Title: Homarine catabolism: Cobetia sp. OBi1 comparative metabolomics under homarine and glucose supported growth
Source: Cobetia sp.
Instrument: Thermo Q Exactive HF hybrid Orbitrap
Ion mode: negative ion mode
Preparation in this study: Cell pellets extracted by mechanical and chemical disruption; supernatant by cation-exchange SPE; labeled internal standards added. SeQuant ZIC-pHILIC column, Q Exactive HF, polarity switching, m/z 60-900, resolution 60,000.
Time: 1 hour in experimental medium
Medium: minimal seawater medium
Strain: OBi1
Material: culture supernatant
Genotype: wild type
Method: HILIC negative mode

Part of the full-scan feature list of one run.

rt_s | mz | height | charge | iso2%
707 | 336.899 | 1.8e5 | - | -
707 | 227.202 | 6.9e4 | - | -
707 | 158.072 | 5.1e4 | - | -
707 | 158.016 | 4.9e4 | - | -
708 | 140.965 | 7.2e4 | - | -
708 | 92.033 | 7.1e4 | - | -
708 | 146.055 | 6.7e4 | - | -
709 | 205.073 | 6.2e4 | - | -
709 | 101.035 | 5.8e4 | - | -
709 | 336.328 | 5.3e4 | - | -
709 | 228.932 | 5.1e4 | - | -
711 | 199.018 | 1.1e5 | - | -
712 | 81.045 | 4.4e5 | - | -
712 | 88.003 | 1.4e5 | - | -
712 | 152.046 | 1.1e5 | - | -
712 | 94.004 | 1.0e5 | - | -
712 | 162.078 | 9.7e4 | - | -
712 | 160.062 | 9.3e4 | - | -
712 | 120.019 | 8.3e4 | - | -
712 | 227.602 | 7.9e4 | - | -
712 | 98.035 | 7.2e4 | - | -
712 | 151.062 | 6.5e4 | - | -
712 | 135.030 | 6.4e4 | - | -
713 | 101.023 | 1.5e5 | - | -
713 | 110.024 | 5.7e4 | - | -
714 | 129.055 | 7.8e4 | - | -
714 | 116.034 | 6.2e4 | - | -
714 | 184.938 | 5.5e4 | - | -
716 | 159.011 | 7.0e4 | - | -
717 | 85.040 | 7.1e4 | - | -
718 | 103.003 | 6.3e4 | - | -
718 | 299.067 | 5.4e4 | - | -
719 | 167.997 | 5.1e4 | - | -
720 | 232.991 | 8.3e4 | - | -
720 | 129.018 | 6.3e4 | - | -
720 | 96.969 | 6.1e4 | - | -
721 | 248.080 | 8.2e4 | - | -
721 | 82.960 | 5.5e4 | - | -
722 | 65.997 | 2.5e5 | - | -
722 | 147.029 | 2.5e5 | - | -
722 | 108.019 | 1.9e5 | - | -
722 | 170.009 | 1.5e5 | - | -
722 | 76.987 | 9.5e4 | - | -
722 | 158.047 | 9.4e4 | - | -
722 | 135.030 | 6.7e4 | - | -
723 | 93.008 | 1.8e5 | - | -
723 | 120.037 | 1.3e5 | - | -
723 | 102.027 | 1.1e5 | - | -
723 | 110.024 | 5.8e4 | - | -
723 | 139.937 | 5.2e4 | - | -
724 | 117.018 | 3.5e5 | - | -
724 | 61.001 | 3.4e5 | - | -
724 | 227.058 | 8.4e4 | - | -
724 | 102.019 | 5.3e4 | - | -
725 | 134.035 | 3.9e5 | - | -
725 | 122.035 | 3.7e5 | - | -
725 | 133.051 | 3.6e5 | - | -
725 | 159.067 | 3.5e5 | - | -
725 | 123.056 | 3.4e5 | - | -
725 | 175.062 | 2.6e5 | - | -
725 | 186.078 | 2.5e5 | - | -
725 | 138.067 | 2.1e5 | - | -
725 | 198.078 | 1.6e5 | - | -
725 | 192.998 | 1.4e5 | - | -
725 | 137.035 | 1.2e5 | - | -
725 | 135.056 | 1.1e5 | - | -
725 | 210.078 | 1.0e5 | - | -
725 | 161.083 | 8.8e4 | - | -
725 | 227.603 | 8.5e4 | - | -
725 | 123.019 | 7.6e4 | - | -
725 | 185.083 | 7.0e4 | - | -
725 | 178.062 | 6.4e4 | - | -
725 | 151.062 | 5.7e4 | - | -
726 | 118.040 | 4.2e5 | - | -
726 | 90.009 | 2.2e5 | - | -
726 | 144.056 | 2.0e5 | - | -
726 | 146.072 | 1.9e5 | - | -
726 | 160.051 | 1.9e5 | - | -
726 | 202.074 | 1.6e5 | - | -
726 | 116.025 | 1.3e5 | - | -
726 | 89.013 | 1.2e5 | - | -
726 | 160.062 | 7.9e4 | - | -
727 | 299.067 | 5.3e4 | - | -
728 | 61.036 | 8.6e4 | - | -
728 | 158.016 | 6.7e4 | - | -
728 | 473.284 | 5.1e4 | - | -
729 | 145.014 | 8.8e4 | - | -
729 | 398.874 | 5.3e4 | - | -
732 | 177.041 | 5.9e4 | - | -
732 | 123.901 | 5.3e4 | - | -
733 | 180.958 | 8.0e4 | - | -
733 | 328.926 | 5.4e4 | - | -
733 | 228.981 | 1.4e5 | - | -
733 | 157.011 | 1.0e5 | - | -
733 | 206.163 | 7.7e4 | - | -
733 | 337.908 | 5.9e4 | - | -
734 | 122.035 | 3.9e5 | - | -
734 | 162.067 | 2.4e5 | - | -
734 | 189.078 | 2.3e5 | - | -
734 | 149.046 | 2.2e5 | - | -
734 | 119.024 | 1.1e5 | - | -
734 | 201.078 | 1.0e5 | - | -
734 | 203.094 | 9.2e4 | - | -
734 | 107.037 | 8.6e4 | - | -
734 | 135.030 | 8.4e4 | - | -
734 | 191.057 | 8.4e4 | - | -
734 | 94.004 | 7.3e4 | - | -
734 | 249.971 | 7.1e4 | - | -
734 | 211.074 | 6.7e4 | - | -
734 | 98.035 | 6.5e4 | - | -
734 | 226.074 | 5.8e4 | - | -
734 | 116.034 | 5.2e4 | - | -
735 | 186.078 | 3.0e5 | - | -
735 | 147.067 | 2.6e5 | - | -
735 | 175.062 | 2.4e5 | - | -
735 | 121.040 | 1.9e5 | - | -
735 | 202.073 | 1.8e5 | - | -
735 | 172.062 | 1.8e5 | - | -
735 | 146.035 | 1.2e5 | - | -
735 | 183.067 | 1.1e5 | - | -
735 | 162.078 | 5.9e4 | - | -
736 | 158.047 | 6.3e4 | - | -
736 | 320.897 | 6.1e4 | - | -
736 | 101.035 | 5.9e4 | - | -
736 | 151.051 | 5.8e4 | - | -
736 | 137.046 | 5.6e4 | - | -
737 | 204.089 | 9.0e4 | - | -
737 | 227.608 | 8.2e4 | - | -
737 | 143.071 | 5.2e4 | - | -
739 | 141.001 | 1.7e5 | - | -
739 | 61.017 | 5.4e4 | - | -
740 | 80.011 | 1.6e5 | - | -
740 | 194.997 | 7.6e4 | - | -
741 | 159.011 | 6.4e4 | - | -
742 | 104.024 | 9.5e4 | - | -
742 | 245.013 | 8.5e4 | - | -
742 | 139.051 | 8.3e4 | - | -
742 | 191.019 | 5.3e4 | - | -
742 | 112.039 | 5.0e4 | - | -
743 | 297.154 | 2.9e5 | - | -
743 | 248.080 | 9.8e4 | - | -
743 | 227.202 | 8.3e4 | - | -
743 | 167.001 | 5.8e4 | - | -
744 | 111.055 | 2.9e5 | - | -
744 | 341.110 | 1.0e5 | - | -
744 | 165.078 | 1.0e5 | - | -
744 | 76.987 | 1.0e5 | - | -
744 | 140.046 | 9.0e4 | - | -
744 | 374.129 | 7.9e4 | - | -
744 | 178.062 | 7.8e4 | - | -
744 | 397.114 | 7.2e4 | - | -
744 | 200.058 | 6.4e4 | - | -
745 | 173.083 | 1.8e5 | - | -
745 | 190.073 | 1.5e5 | - | -
745 | 125.035 | 1.4e5 | - | -
745 | 216.089 | 1.3e5 | - | -
745 | 108.039 | 1.1e5 | - | -
745 | 230.105 | 6.7e4 | - | -
745 | 431.090 | 6.4e4 | - | -
745 | 707.308 | 6.2e4 | - | -
745 | 590.247 | 5.8e4 | - | -
745 | 162.078 | 5.7e4 | - | -
745 | 99.008 | 5.2e4 | - | -
745 | 98.035 | 4.9e4 | - | -
746 | 351.144 | 6.0e4 | - | -
747 | 591.249 | 3.5e5 | - | -
747 | 193.073 | 7.5e4 | - | -
747 | 115.029 | 5.1e4 | - | -
747 | 132.029 | 5.0e4 | - | -
748 | 389.127 | 9.5e4 | - | -
748 | 158.047 | 9.1e4 | - | -
748 | 415.143 | 7.5e4 | - | -
748 | 391.097 | 5.4e4 | - | -
749 | 159.067 | 4.1e5 | - | -
749 | 133.051 | 3.8e5 | - | -
749 | 90.009 | 3.8e5 | - | -
749 | 103.003 | 2.9e5 | - | -
749 | 177.078 | 2.7e5 | - | -
749 | 144.056 | 2.4e5 | - | -
749 | 187.062 | 2.0e5 | - | -
749 | 93.008 | 1.8e5 | - | -
749 | 173.046 | 1.8e5 | - | -
749 | 156.056 | 1.6e5 | - | -
749 | 355.154 | 1.6e5 | - | -
749 | 133.040 | 1.5e5 | - | -
749 | 89.013 | 1.4e5 | - | -
749 | 185.083 | 1.4e5 | - | -
749 | 119.061 | 1.4e5 | - | -
749 | 228.089 | 1.4e5 | - | -
749 | 174.067 | 1.3e5 | - | -
749 | 225.090 | 1.3e5 | - | -
749 | 243.100 | 9.5e4 | - | -
749 | 196.063 | 9.3e4 | - | -
749 | 135.067 | 8.7e4 | - | -
749 | 150.030 | 8.4e4 | - | -
749 | 459.115 | 5.1e4 | - | -
750 | 123.901 | 5.9e4 | - | -
751 | 122.035 | 2.0e5 | - | -
752 | 165.019 | 3.5e5 | 1 | -
752 | 141.001 | 1.7e5 | - | -
752 | 76.003 | 1.1e5 | - | -
752 | 358.882 | 8.5e4 | - | -
753 | 72.992 | 9.3e4 | - | -
753 | 104.024 | 7.2e4 | - | -
755 | 61.001 | 1.7e5 | - | -
755 | 227.605 | 7.2e4 | - | -
756 | 110.024 | 5.5e4 | - | -
756 | 140.965 | 5.1e4 | - | -
757 | 412.058 | 8.0e4 | - | -
758 | 96.976 | 3.7e5 | - | -
758 | 66.009 | 3.0e5 | - | -
758 | 161.083 | 8.6e4 | - | -
758 | 61.017 | 8.5e4 | - | -
758 | 61.027 | 7.7e4 | - | -
758 | 135.030 | 6.0e4 | - | -
758 | 138.977 | 5.9e4 | - | -
759 | 122.035 | 3.2e5 | - | -
759 | 65.997 | 2.0e5 | - | -
759 | 166.957 | 1.1e5 | - | -
759 | 94.004 | 7.3e4 | - | -
759 | 112.039 | 6.2e4 | - | -
759 | 212.132 | 5.8e4 | - | -
760 | 221.155 | 5.0e4 | - | -
761 | 138.030 | 8.3e4 | - | -
761 | 123.019 | 6.9e4 | - | -
761 | 115.014 | 6.7e4 | - | -
761 | 175.024 | 6.1e4 | - | -
761 | 61.004 | 6.0e4 | - | -
761 | 114.935 | 5.3e4 | - | -
762 | 115.003 | 1.0e5 | - | -
762 | 162.078 | 6.8e4 | - | -
762 | 139.975 | 5.8e4 | - | -
763 | 133.051 | 2.6e5 | - | -
764 | 162.960 | 1.6e5 | - | -
764 | 210.079 | 1.1e5 | - | -
764 | 184.063 | 1.1e5 | - | -
764 | 191.094 | 8.2e4 | - | -
764 | 178.062 | 6.3e4 | - | -
764 | 158.072 | 5.7e4 | - | -
764 | 160.062 | 5.3e4 | - | -
765 | 61.005 | 5.8e4 | - | -
766 | 99.988 | 8.8e4 | - | -
767 | 297.154 | 6.3e4 | - | -
767 | 337.908 | 6.2e4 | - | -
767 | 182.997 | 5.3e4 | - | -
768 | 152.986 | 2.0e5 | - | -
768 | 188.939 | 8.6e4 | - | -
768 | 180.958 | 7.6e4 | - | -
769 | 320.896 | 1.1e5 | - | -
769 | 215.002 | 1.0e5 | - | -
769 | 473.284 | 6.4e4 | - | -
772 | 328.926 | 7.3e4 | - | -
772 | 112.039 | 6.4e4 | - | -
774 | 212.132 | 7.2e4 | - | -
774 | 158.016 | 7.0e4 | - | -
774 | 146.024 | 6.7e4 | - | -
774 | 233.924 | 5.3e4 | - | -
775 | 222.915 | 1.2e5 | - | -
775 | 110.024 | 7.2e4 | - | -
775 | 139.051 | 6.2e4 | - | -
775 | 360.890 | 5.4e4 | - | -
775 | 257.925 | 5.8e4 | - | -
776 | 122.967 | 1.2e5 | - | -
776 | 228.932 | 8.1e4 | - | -
776 | 135.067 | 7.1e4 | - | -
776 | 196.063 | 6.6e4 | - | -
776 | 158.072 | 6.5e4 | - | -
776 | 191.057 | 6.0e4 | - | -
777 | 122.035 | 2.8e5 | - | -
777 | 127.050 | 7.9e4 | - | -
777 | 94.004 | 6.7e4 | - | -
777 | 150.030 | 6.4e4 | - | -
777 | 151.062 | 6.1e4 | - | -
777 | 204.089 | 6.1e4 | - | -
777 | 227.105 | 5.5e4 | - | -
777 | 159.030 | 5.0e4 | - | -
778 | 146.072 | 1.3e5 | - | -
778 | 61.017 | 9.9e4 | - | -
778 | 184.938 | 7.0e4 | - | -
778 | 116.034 | 5.9e4 | - | -
779 | 298.914 | 1.4e5 | - | -
779 | 142.040 | 6.8e4 | - | -
779 | 183.067 | 6.6e4 | - | -
779 | 156.056 | 6.6e4 | - | -
779 | 176.083 | 5.8e4 | - | -
780 | 108.019 | 1.3e5 | - | -
780 | 107.037 | 6.4e4 | - | -
780 | 159.011 | 6.4e4 | - | -
781 | 174.078 | 6.7e4 | - | -
782 | 299.067 | 7.6e4 | - | -
783 | 85.040 | 5.8e4 | - | -
785 | 66.009 | 2.8e5 | - | -
785 | 140.046 | 7.3e4 | - | -
785 | 164.082 | 6.6e4 | - | -
785 | 188.057 | 5.5e4 | - | -
787 | 258.922 | 2.0e5 | - | -
787 | 61.036 | 7.6e4 | - | -
787 | 93.017 | 6.8e4 | - | -
787 | 61.009 | 6.0e4 | - | -
787 | 212.018 | 5.7e4 | - | -
787 | 280.986 | 5.4e4 | - | -
788 | 221.155 | 5.4e4 | - | -
790 | 180.981 | 1.4e5 | - | -
791 | 157.011 | 1.2e5 | - | -
791 | 156.996 | 9.7e4 | - | -
792 | 100.490 | 8.9e4 | - | -
792 | 201.985 | 5.1e4 | - | -
793 | 227.202 | 6.1e4 | - | -
794 | 186.988 | 7.0e4 | - | -
794 | 61.003 | 1.1e5 | - | -
795 | 79.956 | 1.4e5 | - | -
795 | 220.976 | 6.8e4 | - | -
795 | 218.960 | 5.3e4 | - | -
796 | 95.013 | 1.1e5 | - | -
796 | 339.201 | 7.5e4 | - | -
796 | 196.063 | 5.7e4 | - | -
797 | 222.968 | 4.2e5 | 1 | -
797 | 424.963 | 3.8e5 | 1 | -
797 | 452.930 | 2.6e5 | - | -
797 | 100.490 | 2.2e5 | - | -
797 | 171.983 | 2.1e5 | - | -
797 | 262.961 | 2.0e5 | - | -
797 | 461.034 | 1.7e5 | - | -
797 | 198.954 | 1.3e5 | - | -
797 | 227.608 | 8.1e4 | - | -
797 | 158.975 | 7.6e4 | - | -
797 | 328.934 | 6.5e4 | - | -
797 | 296.937 | 5.5e4 | - | -
797 | 212.017 | 5.3e4 | - | -
797 | 297.154 | 5.2e4 | - | -
797 | 446.946 | 4.9e4 | - | -
798 | 181.328 | 1.6e5 | - | -
798 | 201.986 | 9.8e4 | - | -
798 | 174.067 | 6.4e4 | - | -
799 | 100.986 | 1.3e5 | - | -
799 | 375.953 | 9.9e4 | - | -
799 | 204.999 | 9.8e4 | - | -
799 | 168.981 | 9.3e4 | - | -
799 | 140.046 | 7.6e4 | - | -
800 | 337.907 | 6.7e4 | - | -
800 | 256.944 | 6.3e4 | - | -
800 | 336.328 | 6.3e4 | - | -
801 | 61.017 | 7.3e4 | - | -
801 | 227.202 | 5.6e4 | - | -
802 | 101.035 | 6.4e4 | - | -
802 | 205.495 | 6.1e4 | - | -
803 | 227.604 | 7.9e4 | - | -
804 | 285.965 | 1.5e5 | - | -
804 | 272.884 | 7.6e4 | - | -
805 | 201.078 | 9.8e4 | - | -
805 | 119.061 | 8.4e4 | - | -
805 | 276.932 | 6.7e4 | - | -
805 | 99.008 | 5.6e4 | - | -
805 | 212.133 | 5.4e4 | - | -
805 | 196.063 | 5.2e4 | - | -
805 | 188.094 | 5.1e4 | - | -
805 | 185.011 | 5.0e4 | - | -
806 | 88.987 | 1.7e5 | - | -
806 | 107.037 | 9.2e4 | - | -
806 | 116.034 | 6.4e4 | - | -
807 | 186.078 | 3.0e5 | - | -
807 | 108.019 | 2.2e5 | - | -
807 | 146.072 | 2.2e5 | - | -
807 | 172.062 | 2.1e5 | - | -
807 | 146.035 | 1.9e5 | - | -
807 | 144.056 | 1.8e5 | - | -
807 | 116.025 | 1.7e5 | - | -
807 | 160.051 | 1.6e5 | - | -
807 | 228.089 | 1.4e5 | - | -
807 | 158.047 | 1.2e5 | - | -
807 | 135.056 | 1.2e5 | - | -
807 | 123.019 | 1.2e5 | - | -
807 | 200.094 | 1.1e5 | - | -
807 | 94.004 | 1.1e5 | - | -
807 | 150.030 | 1.0e5 | - | -
807 | 135.067 | 9.7e4 | - | -
807 | 230.105 | 9.5e4 | - | -
807 | 204.089 | 9.3e4 | - | -
807 | 164.082 | 9.1e4 | - | -
807 | 158.072 | 9.1e4 | - | -
807 | 120.019 | 8.4e4 | - | -
807 | 200.058 | 8.4e4 | - | -
807 | 179.057 | 8.2e4 | - | -
807 | 117.045 | 7.9e4 | - | -
807 | 139.051 | 7.8e4 | - | -
807 | 203.057 | 7.8e4 | - | -
807 | 138.030 | 7.7e4 | - | -
807 | 61.036 | 7.5e4 | - | -
807 | 205.073 | 7.1e4 | - | -
807 | 110.024 | 6.8e4 | - | -
807 | 115.014 | 6.7e4 | - | -
807 | 92.033 | 6.3e4 | - | -
807 | 203.094 | 6.0e4 | - | -
807 | 406.903 | 5.4e4 | - | -
807 | 215.069 | 5.0e4 | - | -
808 | 212.018 | 6.3e4 | - | -
808 | 220.936 | 6.3e4 | - | -
809 | 71.013 | 7.1e4 | - | -
810 | 161.083 | 7.9e4 | - | -
811 | 82.029 | 4.2e5 | - | -
